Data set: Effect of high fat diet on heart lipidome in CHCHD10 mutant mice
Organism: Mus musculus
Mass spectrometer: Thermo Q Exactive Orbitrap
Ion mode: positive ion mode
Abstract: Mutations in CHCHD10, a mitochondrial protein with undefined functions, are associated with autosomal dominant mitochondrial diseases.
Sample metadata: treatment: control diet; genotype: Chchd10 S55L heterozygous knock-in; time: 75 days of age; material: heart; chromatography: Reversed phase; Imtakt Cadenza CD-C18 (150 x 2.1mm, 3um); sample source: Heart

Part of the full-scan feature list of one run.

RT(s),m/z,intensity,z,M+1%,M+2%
973,882.596,7.4e5,1,67,-
973,784.487,6.9e5,1,52,-
973,939.542,6.3e5,-,-,-
973,902.572,3.6e5,-,-,-
973,925.519,3.6e5,-,-,-
973,890.635,3.5e5,-,-,-
973,842.559,3.4e5,-,-,-
973,931.528,3.2e5,-,-,-
973,338.341,3.1e5,-,-,-
974,794.509,5.3e6,1,47,14
974,714.506,3.8e6,1,43,13
974,909.546,1.9e6,1,53,-
974,887.562,1.6e6,1,66,30
974,810.480,8.9e5,1,62,-
974,778.536,8.0e5,1,38,-
974,816.489,4.7e5,-,-,-
974,821.589,4.6e5,-,-,-
974,915.538,2.9e5,1,84,-
974,445.367,2.8e5,-,-,-
975,778.574,2.4e6,1,50,-
975,795.570,2.2e6,-,-,-
975,736.487,6.4e5,1,54,-
975,821.527,4.1e5,-,-,-
975,553.389,3.7e5,-,-,-
975,881.582,3.5e5,-,-,-
976,792.589,4.6e6,1,56,-
976,884.612,1.9e6,1,58,15
976,813.496,5.3e5,1,33,-
978,728.519,6.1e6,1,44,-
978,744.495,1.5e6,1,48,-
978,862.622,9.0e5,1,55,-
978,481.473,3.7e5,-,-,-
978,748.525,3.1e5,-,-,-
979,810.534,8.8e5,1,51,-
979,912.638,5.7e5,-,-,-
979,802.487,3.5e5,-,-,-
979,824.617,3.0e5,-,-,-
980,743.532,1.6e6,-,-,-
980,727.036,3.1e5,-,-,-
981,522.597,1.7e6,1,51,-
981,726.059,1.1e6,-,-,-
981,1076.840,9.2e5,2,100,-
981,787.526,7.3e5,-,-,-
981,817.552,3.4e5,-,-,-
982,812.542,1.1e6,-,-,-
982,722.547,7.1e5,2,60,-
982,804.588,7.1e5,1,39,-
982,789.534,6.2e5,-,-,-
983,752.521,1.2e6,1,44,-
983,718.514,4.6e5,-,-,-
985,796.583,4.7e6,1,44,17
985,794.567,4.0e6,-,-,-
985,880.507,1.6e6,1,37,-
985,862.557,1.6e6,-,-,-
985,818.604,8.1e5,1,60,-
985,721.584,7.2e5,-,-,-
985,685.564,5.4e5,-,-,-
986,874.496,2.2e6,1,66,30
986,868.567,9.7e5,-,-,-
986,388.342,7.4e5,-,-,-
986,722.511,6.5e5,-,-,-
986,772.577,5.4e5,-,-,-
987,813.546,7.5e5,-,-,-
987,816.549,6.3e5,-,-,-
988,651.534,5.4e6,1,54,-
988,770.509,1.4e6,-,-,-
988,740.557,1.4e6,1,59,-
988,752.557,1.2e6,1,45,-
989,766.573,5.1e6,1,51,10
989,754.534,4.5e6,1,40,-
989,760.626,3.7e6,1,47,-
989,747.514,1.5e6,-,-,-
989,856.578,1.1e6,-,-,-
989,775.544,1.0e6,-,-,-
990,937.671,9.7e5,1,71,-
990,894.585,9.0e5,-,-,-
991,820.522,5.3e6,1,56,18
991,615.533,1.2e6,-,-,-
991,892.591,9.6e5,-,-,-
993,746.512,2.3e6,-,-,-
993,855.575,2.2e6,-,-,-
993,732.607,1.6e6,-,-,-
994,783.630,6.8e6,-,-,-
994,851.560,2.0e6,-,-,-
994,791.575,1.7e6,-,-,-
994,690.503,1.0e6,-,-,-
996,840.622,6.8e5,-,-,-
997,782.686,5.0e6,-,-,-
997,850.558,2.5e6,-,-,-
997,781.991,6.3e5,-,-,-
998,880.590,7.0e6,-,-,-
998,989.686,1.3e6,-,-,-
999,882.595,1.1e6,-,-,-
1001,863.562,3.7e6,1,52,-
1001,932.617,3.3e6,-,-,-
1001,645.545,3.0e6,1,56,-
1001,872.564,1.8e6,1,76,-
1001,603.292,1.5e6,-,-,-
1001,974.668,1.4e6,-,-,-
1002,341.304,4.4e6,1,33,-
